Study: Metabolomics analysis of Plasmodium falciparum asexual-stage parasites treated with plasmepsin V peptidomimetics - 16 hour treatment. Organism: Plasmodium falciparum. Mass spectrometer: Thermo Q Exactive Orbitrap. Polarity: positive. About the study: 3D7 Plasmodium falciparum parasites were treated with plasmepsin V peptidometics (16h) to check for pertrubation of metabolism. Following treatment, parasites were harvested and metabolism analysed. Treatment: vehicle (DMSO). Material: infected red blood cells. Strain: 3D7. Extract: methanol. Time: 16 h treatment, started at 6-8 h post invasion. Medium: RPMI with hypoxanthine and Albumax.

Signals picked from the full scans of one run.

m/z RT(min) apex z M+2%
782.773 7.96 7.1e4 - -
1083.754 7.96 6.5e4 - -
169.949 7.96 6.5e4 - -
843.802 7.96 4.6e4 - -
1063.744 7.96 4.3e4 - -
156.077 7.96 3.8e4 - -
358.892 7.98 3.0e5 - -
1136.740 7.98 1.6e5 - -
412.795 7.98 4.6e4 - -
131.118 7.98 4.3e4 - -
342.885 7.98 4.1e4 - -
194.067 7.99 9.9e4 - -
341.885 7.99 8.2e4 - -
392.287 7.99 6.5e4 - -
128.970 7.99 6.4e4 - -
779.830 7.99 6.3e4 - -
676.809 8.01 1.8e5 - -
179.106 8.01 1.4e5 - -
685.828 8.01 1.3e5 - -
537.873 8.01 1.1e5 - -
128.962 8.01 9.0e4 - -
801.813 8.01 8.7e4 - -
130.966 8.01 8.2e4 - -
128.937 8.01 8.0e4 - -
506.873 8.01 8.0e4 - -
340.191 8.01 6.8e4 - -
495.882 8.01 5.9e4 - -
363.147 8.01 5.7e4 - -
175.119 8.01 5.5e4 - -
424.278 8.01 5.0e4 - -
298.922 8.01 4.7e4 - -
95.060 8.01 4.6e4 - -
173.165 8.01 4.2e4 - -
937.775 8.03 9.0e4 - -
251.164 8.03 8.9e4 - -
592.798 8.03 7.7e4 - -
435.855 8.03 7.0e4 - -
1105.736 8.03 6.3e4 - -
236.922 8.03 6.0e4 - -
1031.778 8.03 4.5e4 - -
173.128 8.03 3.9e4 - -
259.165 8.03 3.4e4 - -
128.070 8.04 5.8e4 - -
199.169 8.04 5.3e4 - -
487.869 8.04 5.0e4 - -
748.328 8.04 5.0e4 - -
784.579 8.04 4.5e4 - -
621.855 8.06 1.7e5 - -
103.050 8.06 6.1e4 - -
497.855 8.06 6.0e4 - -
222.112 8.06 5.8e4 - -
885.293 8.06 5.7e4 - -
128.943 8.07 8.7e4 - -
539.847 8.07 6.2e4 - -
379.147 8.07 3.8e4 - -
1010.765 8.09 1.5e5 - -
979.765 8.09 8.9e4 - -
128.963 8.10 8.2e4 - -
1242.703 8.10 6.4e4 - -
128.991 8.10 3.6e4 - -
674.837 8.12 2.1e5 - -
614.809 8.12 1.2e5 - -
915.791 8.12 1.2e5 - -
381.903 8.12 7.0e4 - -
442.900 8.14 3.0e5 - -
1030.776 8.14 2.0e5 - -
862.811 8.14 1.9e5 - -
361.139 8.14 8.3e4 - -
185.042 8.14 6.7e4 - -
327.008 8.14 5.3e4 - -
843.726 8.14 4.8e4 - -
88.076 8.14 4.8e4 - -
232.154 8.15 3.0e5 1 -
1041.765 8.15 7.4e4 - -
817.705 8.15 7.1e4 - -
413.790 8.15 7.1e4 - -
275.913 8.15 6.9e4 - -
244.081 8.15 6.5e4 - -
128.939 8.15 5.9e4 - -
664.348 8.15 5.5e4 - -
759.819 8.15 5.3e4 - -
382.904 8.15 4.9e4 - -
340.203 8.15 4.1e4 - -
453.258 8.15 3.6e4 - -
263.139 8.17 2.9e5 1 -
643.838 8.17 1.3e5 - -
235.921 8.17 1.0e5 - -
400.243 8.17 9.0e4 - -
559.855 8.17 8.1e4 - -
549.868 8.17 7.6e4 1 -
340.338 8.17 5.1e4 - -
162.040 8.17 5.0e4 - -
332.258 8.17 4.3e4 - -
359.922 8.17 4.2e4 - -
720.774 8.20 6.7e4 - -
1198.739 8.20 4.5e4 - -
497.306 8.20 4.3e4 - -
144.080 8.21 1.1e5 - -
895.783 8.21 1.1e5 - -
146.060 8.21 9.9e4 - -
1063.746 8.21 7.3e4 - -
695.849 8.21 7.1e4 - -
499.828 8.21 6.6e4 - -
170.060 8.21 5.8e4 - -
759.320 8.21 5.7e4 - -
486.837 8.23 2.5e5 - -
114.055 8.23 1.2e5 - -
247.117 8.23 8.8e4 - -
230.247 8.23 4.2e4 - -
853.792 8.25 1.3e5 - -
1158.720 8.25 6.1e4 - -
1011.267 8.25 5.5e4 - -
118.065 8.26 9.4e4 - -
320.904 8.26 6.1e4 - -
539.847 8.26 4.9e4 - -
801.311 8.26 4.9e4 - -
1147.730 8.26 4.6e4 - -
342.245 8.26 4.4e4 - -
196.105 8.26 4.3e4 - -
1052.758 8.28 2.1e5 - -
189.074 8.28 1.1e5 - -
269.126 8.28 9.9e4 - -
717.830 8.28 8.3e4 - -
843.301 8.28 6.7e4 - -
342.264 8.28 4.1e4 - -
232.034 8.28 4.1e4 - -
413.858 8.29 1.6e5 - -
128.971 8.29 7.9e4 - -
958.282 8.29 6.3e4 - -
130.065 8.29 6.0e4 - -
296.051 8.29 5.6e4 - -
475.873 8.29 5.3e4 - -
832.311 8.29 5.2e4 - -
864.787 8.31 6.2e4 - -
239.089 8.31 6.1e4 - -
317.172 8.31 5.9e4 - -
770.311 8.31 4.5e4 - -
170.950 8.31 4.4e4 - -
143.073 8.31 4.1e4 - -
789.819 8.32 1.8e5 - -
601.847 8.32 1.3e5 - -
180.065 8.32 1.2e5 - -
130.966 8.32 7.4e4 - -
495.882 8.32 6.5e4 - -
247.102 8.32 5.4e4 - -
128.966 8.32 4.7e4 - -
227.138 8.32 4.6e4 - -
247.178 8.32 3.7e4 - -
365.127 8.34 9.0e4 - -
128.937 8.34 8.7e4 - -
340.191 8.34 7.0e4 - -
207.124 8.34 4.0e4 - -
592.830 8.36 1.4e5 - -
769.810 8.36 1.1e5 - -
352.754 8.36 7.3e4 - -
276.180 8.36 6.8e4 - -
413.790 8.36 6.6e4 - -
305.124 8.36 5.9e4 - -
528.854 8.36 5.6e4 - -
1096.719 8.36 3.9e4 - -
1053.760 8.36 3.8e4 - -
398.884 8.37 1.1e5 - -
199.169 8.37 5.4e4 - -
664.348 8.37 4.8e4 - -
131.118 8.37 4.5e4 - -
176.037 8.37 4.5e4 - -
297.921 8.39 7.9e4 - -
675.339 8.39 5.5e4 - -
844.774 8.39 5.1e4 - -
259.165 8.39 4.5e4 - -
758.819 8.40 2.0e5 - -
663.847 8.40 1.7e5 - -
1032.752 8.40 5.9e4 - -
227.152 8.40 5.3e4 - -
100.112 8.42 1.1e5 - -
811.801 8.42 9.4e4 - -
393.863 8.42 9.2e4 - -
623.827 8.42 6.0e4 - -
284.222 8.42 5.4e4 - -
132.964 8.42 4.5e4 - -
128.962 8.43 7.7e4 - -
250.161 8.45 4.9e4 - -
786.596 8.45 4.8e4 - -
655.831 8.45 4.1e4 - -
242.100 8.47 2.6e5 - -
658.773 8.47 1.5e5 - -
590.855 8.47 1.2e5 - -
302.117 8.47 7.1e4 - -
466.844 8.47 6.1e4 - -
717.329 8.47 6.0e4 - -
605.303 8.47 5.1e4 - -
497.338 8.47 4.0e4 - -
250.118 8.48 1.1e5 - -
948.766 8.48 6.2e4 - -
843.802 8.48 4.7e4 - -
387.248 8.48 4.3e4 - -
340.204 8.50 4.3e4 - -
957.784 8.51 1.2e5 - -
1189.723 8.51 7.3e4 - -
1200.716 8.51 4.3e4 - -
151.032 8.51 4.3e4 - -
340.314 8.51 4.0e4 - -
340.302 8.53 7.6e4 - -
928.758 8.53 5.8e4 - -
227.138 8.53 5.4e4 - -
790.319 8.53 5.3e4 - -
152.070 8.53 4.7e4 - -
791.792 8.53 4.0e4 - -
382.903 8.53 3.6e4 - -
822.792 8.54 1.7e5 - -
665.820 8.54 6.7e4 - -
614.182 8.54 4.7e4 - -
424.279 8.54 4.0e4 - -
170.081 8.56 6.6e4 - -
456.351 8.56 6.5e4 - -
298.922 8.56 4.8e4 - -
302.149 8.58 7.2e4 - -
447.849 8.58 7.1e4 - -
314.280 8.58 5.5e4 - -
497.855 8.58 4.1e4 - -
268.104 8.59 1.7e5 - -
780.796 8.59 7.5e4 - -
475.873 8.59 6.6e4 - -
1011.762 8.59 5.1e4 - -
304.248 8.59 4.6e4 - -
1053.757 8.59 4.5e4 - -
128.972 8.61 6.5e4 - -
707.808 8.61 4.9e4 - -
581.836 8.61 4.7e4 - -
1242.701 8.61 4.6e4 - -
172.116 8.61 4.2e4 - -
314.903 8.61 3.9e4 - -
88.076 8.61 3.5e4 - -
218.110 8.62 5.2e4 - -
497.337 8.62 4.5e4 - -
190.107 8.62 4.5e4 - -
128.962 8.64 7.8e4 - -
352.754 8.64 7.5e4 - -
1147.727 8.64 6.6e4 - -
217.180 8.64 4.4e4 - -
230.247 8.64 4.4e4 - -
844.773 8.65 6.0e4 - -
801.311 8.65 5.4e4 - -
748.329 8.65 4.1e4 - -
927.283 8.67 5.4e4 - -
843.803 8.67 3.8e4 - -
381.878 8.69 4.8e4 - -
276.914 8.69 4.7e4 - -
150.026 8.69 4.1e4 - -
340.179 8.72 5.4e4 - -
230.139 8.72 4.1e4 - -
128.935 8.73 7.0e4 - -
497.306 8.73 3.4e4 - -
128.969 8.75 8.3e4 - -
340.203 8.75 4.3e4 - -
277.731 8.75 3.7e4 - -
611.867 8.76 5.6e4 - -
128.939 8.76 5.1e4 - -
1125.744 8.76 4.4e4 - -
249.205 8.76 4.0e4 - -
151.096 8.78 6.8e4 - -
452.358 8.78 6.2e4 - -
185.042 8.78 5.3e4 - -
343.160 8.78 4.3e4 - -
266.150 8.78 3.8e4 - -
580.365 8.80 4.2e4 - -
251.164 8.81 7.1e4 - -
193.143 8.81 4.5e4 - -
215.139 8.83 6.0e4 - -
1262.709 8.83 4.6e4 - -
342.265 8.83 4.2e4 - -
114.055 8.83 4.0e4 - -
128.963 8.84 8.7e4 - -
1178.730 8.84 7.1e4 - -
706.338 8.84 4.6e4 - -
1094.747 8.87 1.1e5 - -
1063.746 8.87 6.8e4 - -
361.139 8.89 1.9e5 1 -
223.096 8.89 1.6e5 - -
166.975 8.89 9.3e4 - -
506.873 8.89 8.3e4 - -
296.051 8.89 5.8e4 - -
383.121 8.89 4.7e4 - -
1231.711 8.89 4.5e4 - -
896.283 8.89 4.3e4 - -
842.800 8.91 1.9e5 - -
256.059 8.91 1.8e5 - -
937.774 8.91 9.6e4 - -
300.204 8.91 8.3e4 - -
948.766 8.91 6.9e4 - -
1074.737 8.91 6.6e4 - -
132.065 8.91 5.5e4 - -
675.339 8.91 5.0e4 - -
958.284 8.91 4.5e4 - -
159.149 8.91 4.4e4 - -
1053.755 8.91 4.3e4 - -
257.150 8.91 3.9e4 - -
422.890 8.91 3.4e4 - -
464.834 8.92 5.9e4 - -
528.853 8.92 4.6e4 - -
707.812 8.92 4.5e4 - -
128.970 8.94 9.2e4 - -
1021.755 8.94 8.8e4 - -
780.802 8.94 5.2e4 - -
227.217 8.94 4.7e4 - -
717.330 8.94 4.3e4 - -
1116.731 8.95 5.7e4 - -
1200.713 8.95 4.4e4 - -
414.234 8.95 3.9e4 - -
346.089 8.97 1.6e5 - -
873.801 8.97 1.4e5 - -
363.243 8.97 6.6e4 - -
128.962 8.97 6.5e4 - -
581.837 8.97 5.4e4 - -
465.886 8.97 5.2e4 - -
539.847 9.00 4.8e4 - -
372.249 9.00 4.4e4 - -
357.282 9.02 6.3e4 - -
308.568 9.02 3.4e4 - -
274.121 9.03 6.6e4 - -
151.032 9.03 4.4e4 - -
340.339 9.03 3.4e4 - -
145.097 9.05 4.2e4 - -
342.885 9.05 3.8e4 - -
252.133 9.06 5.8e4 - -
1242.700 9.06 5.4e4 - -
403.885 9.06 4.4e4 - -
475.872 9.06 4.3e4 - -
137.065 9.06 3.8e4 - -
163.133 9.06 3.4e4 - -
579.864 9.08 1.1e5 - -
186.124 9.08 8.5e4 - -
215.048 9.08 8.4e4 - -
251.164 9.08 7.7e4 - -
130.966 9.08 7.7e4 - -
1095.250 9.08 5.8e4 - -
832.310 9.08 5.0e4 - -
723.473 9.08 4.2e4 - -
1031.776 9.08 3.5e4 - -
435.854 9.09 7.4e4 - -
227.199 9.09 5.8e4 - -
843.724 9.09 4.0e4 - -
128.963 9.11 7.8e4 - -
462.850 9.11 6.9e4 - -
759.321 9.11 5.3e4 - -
622.356 9.11 4.0e4 - -
833.783 9.11 3.5e4 - -
926.784 9.13 1.4e5 - -
128.937 9.13 9.8e4 - -
128.972 9.13 9.4e4 - -
227.138 9.13 7.1e4 - -
717.329 9.13 5.9e4 - -
227.219 9.13 5.6e4 - -
212.061 9.13 5.2e4 - -
302.564 9.13 4.9e4 - -
212.134 9.13 4.7e4 - -
453.465 9.13 4.7e4 - -
304.248 9.13 3.8e4 - -
780.801 9.14 5.4e4 - -
199.169 9.14 4.9e4 - -
665.816 9.14 4.4e4 - -
374.236 9.14 4.4e4 - -
1021.754 9.16 9.2e4 - -
173.080 9.16 6.7e4 - -
843.801 9.16 4.3e4 - -
277.731 9.16 4.3e4 - -
559.855 9.17 8.1e4 - -
128.943 9.17 7.0e4 - -
348.773 9.17 4.7e4 - -
462.348 9.19 1.1e5 - -
506.872 9.19 7.6e4 - -
696.817 9.19 5.7e4 - -
284.222 9.19 5.3e4 - -
495.882 9.19 4.9e4 - -
1053.760 9.19 4.5e4 - -
444.874 9.19 4.0e4 - -
212.033 9.21 1.4e5 - -
957.783 9.21 1.0e5 - -
383.217 9.21 7.3e4 - -
227.152 9.21 5.7e4 - -
373.232 9.22 2.0e5 - -
175.119 9.22 8.3e4 - -
329.005 9.22 6.0e4 - -
1147.728 9.22 5.2e4 - -
393.311 9.22 5.1e4 - -
298.151 9.22 4.1e4 - -
1000.275 9.22 3.9e4 - -
210.133 9.24 1.4e5 - -
549.867 9.24 5.8e4 - -
447.849 9.24 4.5e4 - -
302.565 9.25 6.0e4 - -
185.042 9.25 5.9e4 - -
528.855 9.25 5.7e4 - -
497.855 9.25 4.1e4 - -
156.077 9.25 4.0e4 - -
106.086 9.25 3.8e4 - -
831.810 9.27 1.6e5 - -
885.793 9.27 5.8e4 - -
1200.712 9.27 4.5e4 - -
928.755 9.27 4.5e4 - -
